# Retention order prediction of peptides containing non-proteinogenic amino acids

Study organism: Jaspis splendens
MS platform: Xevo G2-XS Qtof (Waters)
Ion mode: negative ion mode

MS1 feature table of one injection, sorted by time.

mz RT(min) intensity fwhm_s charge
339.202 12.28 4.9e2 1 -
253.051 12.28 3.3e2 0 -
637.165 12.28 3.3e2 1 -
713.194 12.29 3.2e2 1 -
293.180 12.29 3.0e2 1 -
253.054 12.29 4.9e2 1 -
182.991 12.29 3.2e2 1 -
299.015 12.29 2.8e2 1 -
182.988 12.29 2.8e2 2 -
925.232 12.30 2.6e2 1 -
228.856 12.30 4.2e2 0 -
184.860 12.30 4.5e2 1 -
713.183 12.30 3.5e2 1 -
253.048 12.30 4.7e2 1 -
184.863 12.30 4.2e2 1 -
383.706 12.31 3.2e2 1 -
102.933 12.31 3.8e2 2 -
199.854 12.31 5.6e2 1 -
326.192 12.31 2.7e2 1 -
101.938 12.32 6.3e2 0 -
299.022 12.32 3.6e2 2 1
383.713 12.32 3.5e2 1 -
299.015 12.32 3.3e2 1 -
182.991 12.32 3.1e2 2 -
202.860 12.32 2.6e2 1 -
637.171 12.34 4.0e2 1 -
102.930 12.34 3.5e2 1 -
714.180 12.34 3.0e2 1 -
178.998 12.34 5.5e2 3 -
347.044 12.34 4.7e2 3 -
201.857 12.34 7.3e2 2 -
184.862 12.34 4.3e2 2 -
102.934 12.35 3.4e2 2 -
228.858 12.35 4.0e2 1 -
201.864 12.35 5.4e2 1 -
98.941 12.35 5.1e2 1 -
198.862 12.35 3.3e2 1 -
112.983 12.36 3.2e2 1 -
198.864 12.36 3.9e2 1 -
201.857 12.36 7.5e2 4 -
184.860 12.36 4.1e2 1 -
182.991 12.36 3.2e2 1 -
101.938 12.37 5.5e2 1 -
202.859 12.37 3.1e2 1 -
179.008 12.37 4.1e2 1 -
713.193 12.37 3.0e2 2 -
383.717 12.37 2.7e2 1 -
116.937 12.38 4.3e2 1 -
347.042 12.38 3.4e2 1 -
201.867 12.38 3.0e2 1 -
361.060 12.38 2.7e2 1 -
117.931 12.39 2.6e2 1 -
253.049 12.39 4.6e2 3 -
199.851 12.39 4.2e2 1 -
326.190 12.39 3.6e2 1 -
637.151 12.40 4.1e2 2 -
202.857 12.40 2.9e2 1 -
713.183 12.40 3.3e2 0 -
383.704 12.40 3.2e2 1 1
102.938 12.40 2.7e2 2 -
199.845 12.40 3.7e2 1 -
299.025 12.41 3.4e2 1 -
182.987 12.41 2.8e2 1 -
102.930 12.41 2.6e2 3 -
326.194 12.41 3.4e2 1 -
179.008 12.41 2.9e2 1 -
178.997 12.41 3.4e2 2 -
299.033 12.41 3.2e2 1 -
713.185 12.42 3.4e2 1 1
98.939 12.42 4.0e2 2 -
199.860 12.42 3.0e2 1 -
637.161 12.42 3.6e2 1 1
228.849 12.43 2.6e2 0 -
116.938 12.43 2.7e2 1 -
339.192 12.43 3.0e2 1 -
198.864 12.43 4.1e2 1 -
182.992 12.43 2.6e2 1 -
293.179 12.43 2.6e2 1 -
102.933 12.44 3.6e2 1 -
637.148 12.44 3.0e2 1 -
199.852 12.44 4.4e2 5 -
179.003 12.44 3.3e2 1 -
329.037 12.44 2.6e2 1 -
383.699 12.44 3.2e2 0 -
184.864 12.45 6.0e2 1 1
299.019 12.45 3.0e2 1 1
99.929 12.45 6.2e2 1 -
713.189 12.45 3.5e2 3 -
101.940 12.45 3.5e2 1 -
115.917 12.45 4.7e2 1 -
339.198 12.46 4.6e2 2 -
714.182 12.46 3.4e2 2 -
101.937 12.46 6.3e2 2 -
117.928 12.46 2.7e2 3 -
182.990 12.48 5.0e2 3 -
228.860 12.48 2.6e2 2 -
347.043 12.49 3.0e2 2 -
713.206 12.49 2.7e2 3 -
98.942 12.49 3.7e2 3 -
198.864 12.49 3.2e2 2 -
201.861 12.49 6.8e2 5 -
199.855 12.49 4.9e2 1 -
637.156 12.49 3.6e2 3 1
184.870 12.49 2.8e2 2 -
112.986 12.50 4.6e2 3 -
347.049 12.50 2.8e2 1 -
182.995 12.50 2.7e2 1 -
253.054 12.50 4.9e2 5 -
326.184 12.50 3.1e2 1 -
199.845 12.50 2.6e2 1 -
339.194 12.51 3.0e2 1 -
299.020 12.51 3.7e2 1 -
339.207 12.51 5.4e2 1 -
228.856 12.51 2.9e2 1 -
329.031 12.51 2.7e2 1 -
184.864 12.52 6.6e2 1 -
198.864 12.52 3.0e2 2 -
112.986 12.52 4.7e2 2 -
101.930 12.52 5.1e2 1 -
178.998 12.53 3.4e2 1 -
637.167 12.53 2.9e2 2 1
325.176 12.53 5.7e2 1 -
99.923 12.53 4.6e2 1 -
179.002 12.53 4.6e2 1 -
98.943 12.53 2.9e2 1 -
199.850 12.54 4.3e2 1 -
297.154 12.54 2.6e2 2 -
184.859 12.54 4.1e2 1 -
182.984 12.54 2.6e2 1 -
198.861 12.54 2.6e2 1 -
339.198 12.54 6.5e2 1 -
329.034 12.54 3.0e2 1 -
102.935 12.55 4.0e2 1 -
299.015 12.55 3.6e2 2 -
199.858 12.55 3.3e2 1 -
713.179 12.55 3.0e2 1 -
253.052 12.55 4.0e2 1 -
339.203 12.56 4.8e2 1 -
383.713 12.57 3.5e2 1 -
184.872 12.57 3.4e2 1 -
347.039 12.57 2.9e2 1 -
326.195 12.57 4.0e2 2 -
98.944 12.57 3.6e2 1 -
329.033 12.57 4.0e2 1 -
299.017 12.57 2.9e2 2 -
199.852 12.57 6.1e2 1 -
184.864 12.57 5.7e2 2 -
179.004 12.57 2.8e2 1 -
112.985 12.58 4.4e2 1 -
253.061 12.58 3.6e2 1 -
713.170 12.58 2.6e2 2 -
637.154 12.58 4.3e2 2 -
326.185 12.58 2.8e2 2 -
198.865 12.59 3.7e2 2 -
713.200 12.59 4.0e2 2 -
713.185 12.59 4.8e2 1 -
339.204 12.59 5.1e2 1 -
144.932 12.60 4.4e2 1 -
253.049 12.60 4.3e2 2 -
99.929 12.61 6.6e2 1 -
326.196 12.61 3.7e2 2 -
182.989 12.62 3.7e2 2 -
339.201 12.62 6.0e2 4 -
713.180 12.63 3.2e2 2 -
637.151 12.63 4.3e2 1 -
347.050 12.63 2.9e2 1 -
202.855 12.63 2.8e2 2 -
297.156 12.63 2.6e2 1 -
116.934 12.63 6.7e2 1 -
253.065 12.64 3.5e2 1 -
299.015 12.64 3.3e2 2 -
326.186 12.64 3.0e2 1 -
228.857 12.65 2.9e2 2 -
383.705 12.65 3.5e2 1 -
199.853 12.65 5.9e2 2 -
115.930 12.65 3.1e2 1 -
102.933 12.65 3.4e2 1 -
253.049 12.65 4.0e2 3 -
198.865 12.66 4.4e2 2 -
202.861 12.66 3.8e2 2 -
101.928 12.66 3.6e2 1 -
144.931 12.66 6.0e2 2 -
117.929 12.66 3.1e2 2 -
99.931 12.66 5.0e2 1 -
299.023 12.66 3.1e2 1 -
184.862 12.67 5.6e2 1 -
638.156 12.67 2.6e2 1 -
216.854 12.67 2.7e2 1 -
112.990 12.67 3.2e2 1 -
383.704 12.67 6.3e2 1 -
347.041 12.68 3.1e2 3 -
326.200 12.68 2.7e2 2 -
98.940 12.68 5.3e2 4 -
293.180 12.68 2.8e2 3 -
101.939 12.68 5.1e2 0 -
399.702 12.68 2.7e2 1 -
637.141 12.68 3.5e2 1 -
383.710 12.69 5.1e2 2 -
199.853 12.69 6.5e2 1 -
713.189 12.69 4.8e2 2 -
